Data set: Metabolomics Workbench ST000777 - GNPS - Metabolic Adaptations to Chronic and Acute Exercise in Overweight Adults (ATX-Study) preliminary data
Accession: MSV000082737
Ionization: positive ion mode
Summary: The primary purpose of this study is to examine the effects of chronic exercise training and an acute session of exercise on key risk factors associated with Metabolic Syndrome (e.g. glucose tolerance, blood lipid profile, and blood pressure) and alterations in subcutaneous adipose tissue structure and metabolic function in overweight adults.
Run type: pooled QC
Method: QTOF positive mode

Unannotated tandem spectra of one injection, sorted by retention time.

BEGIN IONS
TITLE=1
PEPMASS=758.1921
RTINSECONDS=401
184.0738 100
END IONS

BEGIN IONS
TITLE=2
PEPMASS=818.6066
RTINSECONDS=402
184.0736 23
760.5873 26
818.6093 100
END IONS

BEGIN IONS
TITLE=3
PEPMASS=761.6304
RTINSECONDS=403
125.0002 8
184.0729 100
185.0757 38
759.1614 7
END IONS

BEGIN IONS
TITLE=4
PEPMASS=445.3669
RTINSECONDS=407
139.0792 12
217.1210 2
219.1409 2
261.1922 5
307.3018 10
428.3094 40
428.3820 21
445.3655 100
END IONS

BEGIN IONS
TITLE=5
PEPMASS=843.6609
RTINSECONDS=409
184.0736 17
760.5859 100
784.5527 8
785.5969 11
834.6077 12
835.6114 7
END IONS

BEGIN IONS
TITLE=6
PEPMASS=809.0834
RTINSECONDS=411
184.0723 100
625.5166 18
749.5160 17
786.5886 14
786.6178 6
787.6110 14
791.6473 6
END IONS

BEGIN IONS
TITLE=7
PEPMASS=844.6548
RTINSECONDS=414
184.0733 16
786.6028 100
END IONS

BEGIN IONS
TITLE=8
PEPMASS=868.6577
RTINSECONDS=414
184.0720 13
810.6028 100
END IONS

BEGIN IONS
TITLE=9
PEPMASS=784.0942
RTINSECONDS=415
184.0735 100
185.0752 6
END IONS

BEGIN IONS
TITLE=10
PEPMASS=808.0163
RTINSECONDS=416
184.0741 80
603.5334 9
625.5246 33
749.5054 30
786.5671 9
786.5997 46
786.6483 8
787.6158 100
788.6104 11
END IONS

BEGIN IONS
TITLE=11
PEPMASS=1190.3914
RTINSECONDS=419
184.0721 8
625.5186 10
749.5037 9
749.5258 6
786.5982 75
787.6061 15
808.5825 100
809.5896 5
809.6190 4
811.6011 5
1190.3804 80
END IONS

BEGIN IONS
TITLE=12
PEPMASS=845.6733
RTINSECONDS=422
184.0738 12
786.6005 10
787.6044 100
END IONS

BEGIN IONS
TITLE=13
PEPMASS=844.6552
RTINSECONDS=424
184.0736 13
786.6026 100
844.6433 28
END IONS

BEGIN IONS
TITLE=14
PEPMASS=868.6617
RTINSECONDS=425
184.0746 11
810.6018 100
END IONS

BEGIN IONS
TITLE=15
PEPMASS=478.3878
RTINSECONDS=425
88.1133 100
END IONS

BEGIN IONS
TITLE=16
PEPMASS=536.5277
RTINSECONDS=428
252.2721 3
253.2745 2
264.2676 17
265.2715 36
266.2754 18
282.2807 2
283.2812 7
284.2865 4
518.5242 7
536.5340 100
END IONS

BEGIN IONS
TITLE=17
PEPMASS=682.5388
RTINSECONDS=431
171.1233 6
267.2052 10
269.2348 10
337.2789 23
361.2649 12
647.4973 60
665.5071 44
682.5427 100
END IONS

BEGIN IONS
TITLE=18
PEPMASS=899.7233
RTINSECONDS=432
184.0743 11
812.6202 100
817.5915 4
END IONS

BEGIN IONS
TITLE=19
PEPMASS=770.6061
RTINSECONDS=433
184.0732 17
629.5513 15
770.6058 100
END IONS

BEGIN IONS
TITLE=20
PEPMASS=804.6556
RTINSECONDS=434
184.0710 26
413.2684 5
414.2677 4
580.5355 9
621.4790 9
642.6144 5
663.5691 9
745.4875 6
745.5046 6
746.6036 100
804.6577 46
END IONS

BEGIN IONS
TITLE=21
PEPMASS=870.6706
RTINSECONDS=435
184.0730 13
812.6172 100
870.6635 32
END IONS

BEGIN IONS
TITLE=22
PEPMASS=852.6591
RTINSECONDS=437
184.0724 26
790.4994 4
792.5179 34
794.6071 100
END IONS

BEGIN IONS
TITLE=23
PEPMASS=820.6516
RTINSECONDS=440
184.0726 45
761.5426 6
762.6017 100
END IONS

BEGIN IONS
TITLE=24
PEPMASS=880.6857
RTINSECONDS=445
184.0716 11
822.6366 100
880.6940 22
END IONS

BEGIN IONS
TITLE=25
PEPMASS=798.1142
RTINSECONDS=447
124.9988 5
184.0745 100
185.0776 15
738.5655 4
788.6033 8
788.6194 7
789.6237 7
798.1069 5
END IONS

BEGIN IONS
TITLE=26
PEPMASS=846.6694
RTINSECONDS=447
184.0740 17
788.6183 100
END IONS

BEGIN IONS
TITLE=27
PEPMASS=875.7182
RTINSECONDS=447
184.0732 12
788.6169 100
875.7211 7
END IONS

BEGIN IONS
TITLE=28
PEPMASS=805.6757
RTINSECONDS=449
124.9998 1
143.1546 1
184.0736 22
413.2651 1
414.2712 2
616.5955 1
622.4846 1
664.6004 1
746.4799 1
746.5001 2
747.5939 1
788.6108 2
789.6140 1
795.6320 2
805.6765 100
END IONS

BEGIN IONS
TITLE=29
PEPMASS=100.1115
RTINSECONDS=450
53.0426 4
55.0571 78
58.0681 5
83.0868 59
100.1141 100
END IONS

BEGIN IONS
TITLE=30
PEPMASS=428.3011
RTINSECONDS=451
88.1099 4
88.1185 6
100.1114 8
102.1268 25
165.0915 8
271.1573 33
428.3033 100
END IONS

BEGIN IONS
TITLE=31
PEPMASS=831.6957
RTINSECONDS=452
184.0737 30
772.5057 1
773.6502 18
831.6948 100
END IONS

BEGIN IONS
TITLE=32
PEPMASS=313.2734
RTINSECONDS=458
91.0556 77
149.0245 100
184.1025 9
205.0862 20
239.0745 13
269.0258 4
END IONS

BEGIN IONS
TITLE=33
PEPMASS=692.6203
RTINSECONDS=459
100.1142 41
184.0719 5
319.1928 8
632.4457 7
632.4670 12
692.6196 100
END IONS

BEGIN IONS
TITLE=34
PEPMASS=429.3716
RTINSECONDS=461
73.0347 5
100.1096 3
165.0905 45
233.1979 9
272.1559 14
429.3690 100
END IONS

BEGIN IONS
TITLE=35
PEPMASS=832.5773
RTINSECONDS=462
184.0731 6
648.4995 2
649.5083 5
670.6349 4
773.4778 1
773.5190 12
773.6239 4
774.6429 16
774.6755 1
832.5850 100
END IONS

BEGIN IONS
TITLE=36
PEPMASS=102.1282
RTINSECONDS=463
58.0673 1
60.0472 27
60.0839 24
74.0982 2
102.1300 100
END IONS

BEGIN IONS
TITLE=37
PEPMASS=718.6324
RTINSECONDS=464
86.1009 7
100.1112 8
125.0033 2
184.0676 4
184.0757 22
185.0733 10
319.1879 10
322.2057 10
718.6323 100
END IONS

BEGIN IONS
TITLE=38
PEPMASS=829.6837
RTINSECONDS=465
184.0746 21
185.0778 3
309.2815 9
310.2851 6
769.5012 2
771.5875 3
771.6188 3
776.5353 1
829.6904 100
END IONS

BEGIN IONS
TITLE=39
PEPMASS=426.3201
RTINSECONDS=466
100.1112 1
102.1322 1
162.9548 10
222.0180 14
264.2699 11
417.3121 11
426.3217 100
END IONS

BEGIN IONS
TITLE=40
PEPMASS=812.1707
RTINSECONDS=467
184.0738 100
185.0771 10
626.5870 24
628.5520 9
628.5963 16
750.5746 15
751.5855 17
752.5852 37
776.6116 8
777.6276 12
787.6684 25
788.6319 19
788.6787 30
809.5943 10
809.6406 31
809.6688 30
810.6553 45
812.1708 43
END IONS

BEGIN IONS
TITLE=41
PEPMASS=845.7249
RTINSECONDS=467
184.0731 23
787.6053 8
787.6691 100
845.7179 19
END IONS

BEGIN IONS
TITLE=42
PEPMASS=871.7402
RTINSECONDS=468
184.0730 16
813.6858 100
871.7425 17
END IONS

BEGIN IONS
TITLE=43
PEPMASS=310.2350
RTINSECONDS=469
88.1154 17
101.0599 11
117.0127 8
125.0289 6
161.0572 11
163.0795 7
167.0352 5
181.0629 10
181.1503 5
183.1170 7
191.1027 10
226.0796 8
265.1756 52
293.1238 30
293.1686 64
293.1888 15
293.1998 15
310.2353 100
END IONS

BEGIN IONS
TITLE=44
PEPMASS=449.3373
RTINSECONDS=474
59.0629 48
449.3341 100
END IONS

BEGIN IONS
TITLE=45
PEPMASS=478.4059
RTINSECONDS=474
88.1126 100
END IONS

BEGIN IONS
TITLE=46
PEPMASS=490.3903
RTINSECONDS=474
55.0596 4
83.0871 10
100.1129 82
473.3366 22
490.3856 100
END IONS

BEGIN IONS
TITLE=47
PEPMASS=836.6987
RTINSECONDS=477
184.0733 4
652.6004 10
653.6058 57
776.5945 11
777.5993 100
END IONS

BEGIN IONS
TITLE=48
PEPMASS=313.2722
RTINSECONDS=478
57.0728 3
91.0562 76
149.0250 69
184.1095 4
205.0836 16
239.2362 4
282.9600 3
313.2745 100
END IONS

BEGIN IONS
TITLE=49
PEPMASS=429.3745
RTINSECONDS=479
165.0880 18
272.1510 12
429.3742 100
END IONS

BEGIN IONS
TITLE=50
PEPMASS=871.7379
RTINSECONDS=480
184.0734 24
784.5851 9
812.5776 9
813.6217 10
813.6848 100
END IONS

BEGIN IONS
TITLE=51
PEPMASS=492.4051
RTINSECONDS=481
102.1286 100
307.1081 18
363.1627 21
363.1776 10
419.2266 10
419.2477 14
475.2956 33
492.4002 100
END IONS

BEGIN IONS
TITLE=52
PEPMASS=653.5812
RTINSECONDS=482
59.0628 100
355.2724 20
355.2897 13
356.2811 26
379.2694 14
379.2835 79
380.2821 82
380.3094 7
436.3452 49
519.4208 16
520.4457 27
548.4824 27
576.5051 25
618.5821 35
END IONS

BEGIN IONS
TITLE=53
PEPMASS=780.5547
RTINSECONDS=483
146.9802 1
184.0720 3
264.2750 1
420.3102 1
575.4927 3
597.4891 6
600.6097 1
720.5347 4
721.4756 12
780.5549 100
END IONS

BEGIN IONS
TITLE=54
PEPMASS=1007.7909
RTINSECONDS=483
413.2661 100
617.5150 99
617.5511 8
617.6021 5
947.5831 8
947.6330 5
1007.7905 65
END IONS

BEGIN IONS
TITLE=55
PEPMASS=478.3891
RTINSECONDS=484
88.1128 77
478.3916 100
END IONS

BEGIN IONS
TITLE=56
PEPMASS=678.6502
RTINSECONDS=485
59.0617 10
263.2330 2
341.3088 6
379.2917 41
381.2869 9
381.3045 21
381.3287 4
489.3907 3
489.4065 13
491.4258 12
579.5881 4
580.5452 25
601.5240 9
601.5475 11
601.5588 4
661.4513 2
661.5499 16
678.6536 100
END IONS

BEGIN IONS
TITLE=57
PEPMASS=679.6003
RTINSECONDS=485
59.0635 13
379.2850 2
380.2829 2
380.3110 2
381.3053 4
382.3120 3
383.3254 1
581.5590 2
662.5336 2
679.5994 100
END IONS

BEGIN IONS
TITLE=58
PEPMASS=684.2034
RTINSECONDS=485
147.0671 1
207.0315 4
221.0840 3
221.0954 2
265.0253 1
267.0006 5
281.0526 6
324.9867 3
341.0179 21
355.0686 12
400.9826 2
429.0909 23
445.1176 2
475.0198 1
684.2041 100
END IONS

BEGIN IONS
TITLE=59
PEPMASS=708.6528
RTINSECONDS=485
88.1131 47
133.0842 4
593.5570 5
607.3929 25
663.4487 44
708.6569 100
END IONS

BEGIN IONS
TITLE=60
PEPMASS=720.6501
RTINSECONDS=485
59.0625 3
83.0882 2
100.1132 23
184.0736 8
262.2544 2
296.3025 5
313.1461 3
319.1958 3
320.2038 3
321.2115 11
369.3569 2
370.3579 2
579.5316 33
603.5928 3
621.6114 6
660.4888 16
660.5187 2
720.6550 100
END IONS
